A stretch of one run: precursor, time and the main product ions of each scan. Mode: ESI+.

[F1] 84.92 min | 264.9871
95.085:12 97.101:15 109.101:11 149.132:11 221.993:48 222.977:999 223.978:778 224.979:245 247.243:33 247.972:17 264.987:812

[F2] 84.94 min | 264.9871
82.952:35 95.091:39 97.090:36 104.933:53 111.130:40 123.081:73 135.129:59 137.038:75 139.109:27 149.054:27 151.101:74 153.045:45 155.037:52 163.111:50 165.094:25 166.133:29 167.129:31 173.150:17 175.163:33 177.200:60 179.082:30 181.086:56 183.043:24 191.145:41 193.139:50 205.115:109 206.078:38 207.075:58 219.142:93 221.225:58 223.162:38 229.241:74 237.083:25 246.241:62 247.188:999 248.155:100

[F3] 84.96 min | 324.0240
108.024:45 139.095:44 152.042:26 153.018:39 157.065:30 167.145:40 168.949:26 178.110:39 179.071:58 180.065:144 191.971:30 204.158:33 209.225:49 210.129:43 223.989:60 239.247:95 243.160:31 249.286:77 251.209:62 262.232:44 263.281:106 264.026:972 265.039:999 266.113:299 267.157:51 268.188:34 278.301:94 279.250:36 280.992:36 282.142:87 283.008:56 288.265:70 289.187:67 305.380:257 306.345:846 307.214:340

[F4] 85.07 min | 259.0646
83.109:30 95.103:63 97.970:38 109.942:132 119.107:108 123.064:75 140.165:76 143.112:53 147.008:79 153.041:157 156.897:570 173.162:29 174.025:43 184.031:55 184.988:35 189.076:144 197.003:38 198.991:743 199.883:146 202.192:70 213.249:130 217.077:783 217.854:35 223.063:89 224.067:53 225.047:83 231.123:52 241.185:999 242.215:358

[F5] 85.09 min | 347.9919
143.047:999 253.205:923

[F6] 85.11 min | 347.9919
95.095:89 96.056:69 109.041:93 111.996:63 123.135:112 136.966:55 151.081:78 154.026:109 177.130:94 187.012:174 201.065:68 203.152:77 209.119:83 225.169:128 241.933:143 244.030:122 245.255:57 245.947:62 253.273:140 259.203:271 263.135:139 278.226:172 283.265:61 288.260:340 289.350:251 290.186:460 303.182:86 304.312:97 306.234:276 307.075:59 313.339:58 314.219:88 319.354:101 320.205:53 329.269:83 330.349:999

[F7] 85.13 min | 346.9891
133.154:54 152.991:42 175.022:40 177.052:51 187.053:138 191.145:58 209.071:125 219.144:293 227.259:128 229.024:102 231.244:83 237.178:67 243.204:140 247.140:54 251.105:46 259.056:136 262.065:132 262.827:54 264.949:92 273.208:53 277.060:44 283.313:48 285.096:48 287.014:322 289.085:405 291.156:122 301.211:75 303.214:52 309.139:86 311.264:45 318.158:67 319.122:44 329.274:999 331.049:47 338.283:127 344.841:39

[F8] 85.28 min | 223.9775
83.118:19 95.003:11 96.054:36 98.130:24 112.057:29 116.133:67 121.081:11 124.065:214 133.057:25 136.111:62 137.162:53 138.086:263 140.093:52 148.042:241 149.099:34 151.166:169 152.104:164 160.079:13 163.035:27 164.069:999 165.007:45 166.018:95 167.218:222 178.117:25 180.152:84 181.218:120 183.047:311 186.786:136 192.194:77 194.226:21 196.145:200 206.141:839 207.133:242 208.107:113 212.779:29 214.231:31

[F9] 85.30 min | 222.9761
81.096:27 83.027:26 97.014:36 101.026:36 105.074:22 107.033:36 123.106:85 124.908:31 126.042:154 135.099:69 136.964:25 138.990:160 140.117:43 145.086:37 147.188:34 149.156:153 151.138:34 153.139:52 159.113:32 163.019:336 164.073:54 165.034:164 166.127:50 167.098:65 177.212:224 179.091:84 180.092:23 180.909:105 181.991:182 187.200:32 195.216:88 199.802:33 205.083:999 206.093:106 207.025:190 209.109:117

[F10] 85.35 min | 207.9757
125.071:10 148.112:14 151.123:15 166.087:30 175.216:11 190.121:14 207.976:999

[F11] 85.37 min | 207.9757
72.031:321 82.994:57 84.081:43 91.002:49 96.992:83 112.009:57 116.133:373 121.994:140 136.072:119 138.965:68 148.042:194 148.986:42 151.127:247 152.034:164 153.071:286 163.185:106 164.840:140 166.066:654 166.975:297 178.132:87 180.206:698 190.023:929 191.054:999 191.851:122

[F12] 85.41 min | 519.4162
197.084:31 203.242:53 209.057:51 213.054:32 243.004:32 253.285:63 263.205:31 279.303:32 305.262:43 312.206:50 357.282:47 369.194:28 371.238:47 381.337:37 387.332:59 399.750:40 407.335:31 431.426:36 434.103:38 435.277:40 437.240:66 438.168:36 445.500:119 451.382:30 455.483:39 459.355:411 460.025:46 461.332:135 462.182:40 473.351:77 477.327:44 482.029:44 483.525:47 484.573:70 501.558:999 502.539:177

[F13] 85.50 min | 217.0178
83.039:19 95.076:53 97.103:12 98.950:27 101.070:14 111.088:78 129.039:82 132.828:21 135.096:72 143.029:39 144.964:70 147.186:12 149.095:31 155.081:606 157.048:632 157.967:111 158.839:36 160.105:31 173.150:538 174.093:23 175.162:165 176.108:16 182.127:13 189.188:35 198.117:36 199.201:999 200.044:90

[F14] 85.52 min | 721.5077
151.121:83 164.121:141 184.068:313 243.117:114 305.240:87 397.135:138 463.243:98 469.436:113 479.706:125 517.758:91 535.517:173 537.828:85 551.262:85 555.429:93 576.688:142 581.165:101 597.624:432 606.325:87 620.320:85 621.433:78 625.466:195 636.170:312 637.567:73 645.413:133 647.692:107 653.295:94 661.616:988 662.455:272 663.638:514 685.778:89 694.192:79 703.110:670 703.946:999 704.928:158 705.959:74 713.150:137

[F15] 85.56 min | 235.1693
57.051:15 109.096:28 113.135:13 123.027:26 125.100:22 128.169:20 131.147:11 137.018:14 148.070:22 163.042:44 164.087:15 167.171:12 171.013:26 175.097:57 175.989:17 177.006:14 179.101:206 191.115:18 193.008:999 194.017:30 207.005:34 212.963:14 217.104:572 218.216:33 219.027:25

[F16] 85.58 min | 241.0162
109.127:16 111.086:14 122.094:13 123.054:13 125.086:16 127.128:16 139.041:15 155.195:16 164.102:14 169.205:21 171.179:25 179.161:19 180.169:26 180.998:999 181.962:732 183.063:85 184.211:10 195.127:76 197.215:11 198.067:20 199.021:78 200.006:51 213.116:38 223.194:429 224.151:35

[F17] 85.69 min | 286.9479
99.932:25 101.060:20 104.992:999 136.056:23 177.068:414 207.954:24 211.830:21 224.966:35 258.745:23 263.906:26

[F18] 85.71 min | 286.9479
83.079:19 104.951:999 132.973:34 158.890:36 161.042:44 165.126:23 175.021:26 177.027:26 181.081:31 184.094:19 191.081:39 201.165:16 203.239:87 204.909:183 205.931:22 207.244:28 212.167:40 213.195:60 217.173:24 222.964:53 225.044:62 226.140:34 227.108:207 228.169:39 229.059:106 231.212:51 235.200:20 243.100:29 244.005:55 245.166:137 250.199:15 257.116:27 259.203:64 268.203:46 269.139:544 270.259:105

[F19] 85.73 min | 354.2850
103.040:999 105.050:17 122.995:20 127.033:17 137.116:25 139.173:19 145.145:35 165.199:20 171.199:16 175.073:744 181.097:57 183.068:24 193.059:30 204.260:36 211.087:21 212.223:17 224.185:32 265.201:25 266.971:76 269.120:24 269.977:27 273.163:31 285.053:38 292.058:39 294.116:101 295.051:57 296.249:54 297.178:42 308.227:37 311.063:24 317.172:19 318.264:74 319.255:65 336.243:299 337.294:419 339.184:20

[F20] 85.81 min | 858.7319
184.097:999 408.264:17 474.518:18 478.445:27 505.847:19 526.613:18 535.661:26 545.549:28 559.445:34 563.485:23 574.791:20 575.620:28 576.807:25 587.689:21 591.469:22 602.482:48 658.403:20 675.980:17 717.781:18 723.116:30 735.226:23 739.718:20 740.755:21 745.238:19 753.216:46 755.907:22 771.812:17 796.622:45 798.739:42 799.677:54 800.947:81 812.583:19 819.371:30 826.799:28 840.790:161 841.794:50

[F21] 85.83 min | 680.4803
226.117:63 297.258:58 306.330:60 455.105:63 457.387:71 465.112:63 510.157:71 519.455:85 541.473:70 549.337:116 553.622:68 562.297:60 563.429:54 567.521:49 568.505:56 574.594:53 575.432:138 580.316:91 592.595:70 594.466:185 595.514:109 598.369:57 617.439:98 618.853:122 620.758:70 621.804:157 622.664:236 623.516:108 624.502:290 636.519:120 644.479:88 649.631:55 662.580:999 663.617:752 672.045:70 674.792:87

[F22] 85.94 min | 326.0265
97.060:13 112.121:15 138.969:27 162.114:19 164.125:24 186.026:13 193.224:14 194.018:23 195.057:25 208.104:17 210.129:32 213.172:39 215.167:50 216.173:15 223.062:46 224.116:13 228.127:22 236.061:18 237.101:36 243.097:13 244.058:32 247.267:19 251.281:47 264.159:25 265.907:999 267.001:470 268.135:76 280.277:20 281.142:19 284.189:40 285.008:17 289.171:40 290.233:50 291.226:18 308.269:315 309.183:152

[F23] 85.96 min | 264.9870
81.102:35 83.115:11 95.038:31 109.108:37 111.102:31 121.035:59 135.144:32 139.096:15 149.061:31 151.151:111 153.100:56 155.046:17 161.168:19 163.117:74 165.071:49 167.141:45 169.114:14 172.112:44 173.118:27 175.194:11 179.097:17 181.097:45 190.067:11 191.166:44 201.186:17 203.056:18 205.162:75 207.112:53 209.071:57 222.167:19 223.122:53 232.176:13 237.162:61 246.172:35 247.214:999 248.194:91

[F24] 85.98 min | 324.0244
137.947:40 165.010:39 179.120:32 180.050:104 182.211:27 191.148:51 195.092:52 209.176:26 229.191:47 235.200:32 239.024:79 242.122:34 243.182:54 246.136:54 247.273:43 248.197:26 249.139:45 250.292:27 251.761:31 264.075:954 265.010:999 265.956:377 267.197:56 268.205:70 278.240:53 280.131:48 282.000:151 288.120:37 289.215:58 292.084:53 294.784:54 296.288:37 305.378:350 306.257:758 307.236:261 307.998:51

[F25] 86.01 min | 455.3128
153.042:63 194.954:113 197.108:70 209.056:138 251.142:65 253.122:81 267.129:126 268.087:73 283.190:112 307.152:81 315.081:142 323.177:98 325.112:145 326.210:80 329.240:190 333.256:114 359.047:95 366.691:66 367.316:196 371.294:240 372.982:335 374.186:65 381.102:183 393.409:78 395.277:198 396.214:62 397.182:244 399.137:65 400.351:82 410.232:65 413.379:100 420.393:70 428.880:72 437.315:999 438.373:583 446.873:101

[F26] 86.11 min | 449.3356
85.073:60 86.059:58 98.964:59 141.035:344 142.089:249 143.092:131 149.941:59 178.927:97 203.048:68 287.052:46 288.249:46 289.197:96 290.156:405 291.146:408 303.093:75 308.264:114 309.322:56 315.185:51 324.118:49 333.256:67 337.238:52 343.194:85 361.361:97 363.938:91 364.971:180 367.106:172 383.754:63 387.394:105 389.211:345 391.149:469 403.352:54 414.212:60 421.379:100 431.427:999 432.367:198 433.203:137

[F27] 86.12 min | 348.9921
123.117:634 123.900:537 184.984:534 197.103:510 222.005:554 256.969:492 288.982:999

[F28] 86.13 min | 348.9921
86.064:168 123.082:76 139.088:39 140.876:39 149.176:37 151.169:115 164.917:62 179.068:83 187.224:46 195.062:41 221.265:39 229.180:54 230.950:35 235.139:63 237.192:65 241.169:119 249.097:94 259.251:41 260.253:52 265.232:38 267.038:208 269.253:54 272.892:77 275.125:57 289.162:243 291.175:197 303.201:140 305.304:64 307.285:172 314.272:59 321.964:51 326.045:37 326.775:77 331.284:999 332.401:95 340.334:294

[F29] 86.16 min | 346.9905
105.037:78 149.172:129 151.076:64 152.023:43 163.018:45 175.189:49 177.110:54 178.173:48 187.048:66 194.202:42 199.241:126 205.090:143 209.105:63 217.230:42 219.174:120 235.179:66 235.983:61 245.099:48 247.101:43 250.284:45 256.132:45 261.088:136 261.982:42 263.171:120 265.209:125 277.276:90 283.329:108 284.191:76 287.182:383 289.178:387 291.241:280 301.178:156 306.078:73 315.281:39 329.297:999 330.273:170

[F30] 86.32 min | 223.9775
57.914:50 88.017:42 95.979:27 108.011:68 113.034:29 116.008:164 123.028:56 123.995:231 135.149:171 136.095:30 137.097:60 138.121:165 140.949:34 148.017:254 152.116:233 163.131:92 163.976:923 165.145:193 165.905:29 167.160:295 168.031:26 178.148:278 179.070:51 180.028:265 181.204:99 182.085:549 182.889:290 193.104:35 196.238:198 200.989:57 206.109:999 207.097:451 208.014:150

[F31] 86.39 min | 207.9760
102.848:9 106.041:11 146.936:10 166.086:24 190.123:17 207.976:999

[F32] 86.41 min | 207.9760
80.033:91 115.923:330 122.048:204 123.121:126 125.110:63 133.157:221 151.156:212 162.109:201 164.021:159 164.917:363 166.104:999 167.027:427 180.228:519 190.218:657 191.095:684 191.837:49

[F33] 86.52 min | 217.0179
56.075:12 59.009:147 83.071:14 94.080:13 95.121:26 99.082:40 104.995:20 111.039:76 113.985:11 115.029:63 118.987:12 121.125:14 125.091:36 126.998:22 129.074:34 130.149:54 133.108:95 139.963:19 141.112:23 146.145:11 147.074:12 154.992:583 157.032:533 157.962:96 159.010:77 160.990:28 172.125:25 173.010:876 174.004:56 174.987:82 182.157:48 183.135:56 189.169:32 199.106:999 200.237:19 217.018:57

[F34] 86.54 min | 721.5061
168.982:62 184.042:297 184.965:64 191.083:74 249.180:62 401.031:107 455.653:98 495.327:74 503.200:73 507.519:81 556.051:89 571.618:149 580.750:290 592.591:170 594.513:80 597.695:85 619.901:67 625.653:88 632.693:77 633.892:74 636.167:120 637.322:189 639.280:222 647.243:79 661.002:142 661.718:380 662.711:227 663.572:206 664.532:127 669.428:100 678.929:76 685.609:169 693.594:68 694.728:233 703.640:999 704.549:314

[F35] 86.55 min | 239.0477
98.096:17 116.968:248 117.971:78 120.973:25 123.079:12 133.086:27 138.000:610 138.126:18 138.985:36 156.011:52 162.000:291 164.143:14 175.882:10 179.027:999 179.105:13 179.117:19 180.011:58 180.995:433 182.154:114 187.869:11 193.123:14 195.036:55 196.040:300 196.169:22 197.041:649 207.910:10 207.919:10 221.202:41 222.185:42 230.957:13

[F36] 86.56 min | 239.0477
110.921:15 123.120:15 124.059:40 125.063:16 127.082:16 132.999:57 137.038:36 139.085:11 143.077:14 161.081:20 163.038:12 164.151:15 165.207:14 169.127:12 177.128:13 178.979:999 180.062:27 181.095:39 182.206:103 193.210:47 195.153:30 196.001:153 197.035:369 198.153:13 203.160:43 207.195:11 208.880:11 211.143:33 221.138:472 222.276:66

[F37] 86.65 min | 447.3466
83.078:16 85.029:212 99.030:190 141.013:841 148.975:57 287.688:36 289.069:999 307.118:330 387.295:17 429.397:41 430.192:10 431.078:31

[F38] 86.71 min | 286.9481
100.122:20 102.019:21 104.992:999 125.000:39 160.977:37 164.984:23 177.067:376 180.927:24 181.909:22 188.109:24 204.958:34 224.965:33

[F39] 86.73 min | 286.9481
71.040:13 89.068:36 104.916:999 106.137:32 117.041:19 128.897:33 135.071:59 138.111:23 139.070:11 140.884:20 155.043:35 161.156:30 177.118:50 177.937:10 185.058:65 187.161:20 193.186:21 205.007:161 209.186:16 212.964:100 223.195:24 225.015:58 226.977:127 228.132:137 229.067:134 239.183:60 241.109:15 243.122:27 244.135:109 245.028:59 255.299:16 256.810:45 259.166:12 268.997:404 270.132:47

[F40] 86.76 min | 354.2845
103.001:999 141.069:18 166.086:15 174.013:14 175.073:624 181.112:25 182.131:18 183.105:16 208.159:30 209.163:21 220.156:28 251.180:23 266.278:38 267.076:65 268.982:53 270.020:21 273.188:46 278.193:21 285.042:27 287.016:32 292.349:16 294.120:97 295.207:63 296.096:28 297.218:66 302.279:16 304.354:28 310.174:13 311.114:33 312.258:66 318.299:41 319.130:26 326.319:29 336.218:310 337.255:411 338.305:13

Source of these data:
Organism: Homo sapiens
Acquired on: LTQ Orbitrap Velos
Sample: treatment: MERS-CoV delta4b mutant infection; material: Calu-3 2B4 cells; time: 7 hours; method: lipidomics, positive mode
Title: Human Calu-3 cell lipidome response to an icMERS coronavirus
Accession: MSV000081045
